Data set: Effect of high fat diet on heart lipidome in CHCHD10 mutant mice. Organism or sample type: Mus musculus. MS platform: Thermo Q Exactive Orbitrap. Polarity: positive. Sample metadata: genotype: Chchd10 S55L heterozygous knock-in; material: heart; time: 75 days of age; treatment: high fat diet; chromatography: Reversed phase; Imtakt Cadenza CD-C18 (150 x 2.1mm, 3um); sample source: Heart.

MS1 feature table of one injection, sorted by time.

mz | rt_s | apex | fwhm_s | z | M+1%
575.503 | 1381 | 5.0e6 | 33 | 1 | 41
696.650 | 1381 | 2.0e6 | 8 | 1 | 33
739.566 | 1382 | 3.9e6 | 9 | - | -
660.507 | 1382 | 3.2e6 | 9 | 1 | 32
313.289 | 1382 | 1.4e6 | 7 | - | -
537.392 | 1382 | 9.9e5 | 7 | - | -
531.493 | 1382 | 4.8e5 | 9 | - | -
950.733 | 1382 | 4.6e5 | 13 | - | -
763.602 | 1384 | 5.6e6 | 9 | 1 | 56
699.535 | 1384 | 4.4e6 | 8 | 1 | 62
833.584 | 1384 | 3.6e6 | 11 | - | -
327.304 | 1384 | 3.3e6 | 8 | 1 | 28
727.566 | 1384 | 3.3e6 | 9 | 1 | 45
575.409 | 1384 | 3.2e6 | 9 | 1 | 45
1142.367 | 1384 | 3.0e6 | 7 | 1 | 95
838.669 | 1384 | 2.8e6 | 9 | - | -
631.472 | 1384 | 2.7e6 | 8 | 1 | 40
685.519 | 1384 | 2.6e6 | 9 | 1 | 67
387.253 | 1384 | 2.5e6 | 9 | 1 | 24
521.362 | 1384 | 2.3e6 | 8 | 1 | 31
341.320 | 1384 | 2.1e6 | 8 | - | -
465.445 | 1384 | 2.0e6 | 7 | - | -
482.334 | 1384 | 1.7e6 | 4 | - | -
319.190 | 1384 | 1.6e6 | 9 | - | -
496.350 | 1384 | 1.6e6 | 6 | - | -
585.539 | 1384 | 1.6e6 | 9 | 1 | 39
263.128 | 1384 | 1.5e6 | 8 | - | -
914.780 | 1384 | 1.3e6 | 14 | - | -
643.472 | 1384 | 1.2e6 | 9 | - | -
478.448 | 1384 | 1.2e6 | 6 | - | -
285.257 | 1384 | 6.3e5 | 8 | - | -
353.320 | 1384 | 6.2e5 | 11 | - | -
333.206 | 1384 | 6.0e5 | 9 | - | -
251.128 | 1384 | 4.9e5 | 8 | - | -
325.289 | 1384 | 4.3e5 | 6 | - | -
507.347 | 1385 | 4.1e6 | 9 | 1 | 33
841.688 | 1385 | 3.8e6 | 6 | - | -
373.237 | 1385 | 3.8e6 | 9 | 1 | 36
599.554 | 1385 | 3.3e6 | 9 | 1 | 49
617.455 | 1385 | 3.3e6 | 8 | 1 | 44
331.190 | 1385 | 2.9e6 | 9 | 1 | 19
563.410 | 1385 | 2.7e6 | 9 | 1 | 47
545.508 | 1385 | 2.6e6 | 9 | 1 | 52
823.658 | 1385 | 2.1e6 | 7 | 1 | 60
477.445 | 1385 | 2.1e6 | 9 | - | -
439.284 | 1385 | 2.1e6 | 9 | - | -
427.284 | 1385 | 2.1e6 | 7 | - | -
413.268 | 1385 | 1.9e6 | 7 | - | -
453.299 | 1385 | 1.8e6 | 6 | - | -
589.425 | 1385 | 1.7e6 | 9 | 1 | 52
381.351 | 1385 | 1.5e6 | 7 | - | -
657.487 | 1385 | 1.5e6 | 8 | - | -
409.382 | 1385 | 1.4e6 | 8 | - | -
355.335 | 1385 | 1.3e6 | 7 | - | -
725.548 | 1385 | 1.2e6 | 7 | - | -
740.713 | 1385 | 5.3e5 | 6 | - | -
449.414 | 1385 | 5.3e5 | 8 | - | -
483.346 | 1385 | 5.2e5 | 8 | - | -
421.382 | 1385 | 5.0e5 | 9 | - | -
423.289 | 1385 | 3.6e5 | 11 | - | -
549.394 | 1386 | 2.8e6 | 7 | 1 | 33
481.331 | 1386 | 2.6e6 | 9 | - | -
395.367 | 1386 | 2.5e6 | 9 | 1 | 21
740.568 | 1386 | 2.3e6 | 9 | - | -
495.347 | 1386 | 2.2e6 | 9 | - | -
796.569 | 1386 | 1.8e6 | 9 | - | -
637.612 | 1386 | 1.8e6 | 12 | - | -
463.429 | 1386 | 1.7e6 | 9 | 1 | 29
259.242 | 1386 | 1.7e6 | 7 | - | -
888.765 | 1386 | 1.6e6 | 11 | - | -
611.555 | 1386 | 1.6e6 | 7 | - | -
367.336 | 1386 | 1.3e6 | 6 | - | -
299.273 | 1386 | 1.3e6 | 7 | - | -
781.611 | 1386 | 1.2e6 | 11 | - | -
678.676 | 1386 | 1.2e6 | 8 | - | -
339.304 | 1386 | 1.1e6 | 6 | - | -
660.665 | 1386 | 1.1e6 | 4 | - | -
407.367 | 1386 | 1.0e6 | 7 | - | -
355.226 | 1386 | 1.0e6 | 6 | - | -
440.287 | 1386 | 1.0e6 | 8 | - | -
732.580 | 1386 | 9.7e5 | 7 | - | -
469.332 | 1386 | 9.5e5 | 9 | - | -
273.257 | 1386 | 6.3e5 | 9 | - | -
345.205 | 1386 | 6.0e5 | 7 | - | -
435.398 | 1386 | 4.5e5 | 11 | - | -
383.366 | 1386 | 4.4e5 | 11 | - | -
385.237 | 1386 | 3.6e5 | 12 | - | -
834.591 | 1387 | 2.0e6 | 14 | 1 | 43
862.748 | 1387 | 1.6e6 | 19 | - | -
271.242 | 1387 | 1.4e6 | 8 | - | -
836.732 | 1387 | 1.2e6 | 14 | 1 | 72
381.242 | 1387 | 1.1e6 | 7 | - | -
543.492 | 1387 | 8.6e5 | 9 | - | -
914.727 | 1387 | 8.2e5 | 7 | - | -
475.430 | 1387 | 5.3e5 | 11 | - | -
689.643 | 1388 | 1.7e6 | 7 | 1 | 66
593.586 | 1388 | 1.3e6 | 8 | - | -
620.604 | 1388 | 9.6e5 | 4 | - | -
663.628 | 1390 | 1.4e6 | 7 | 1 | 41
866.704 | 1390 | 1.0e6 | 6 | - | -
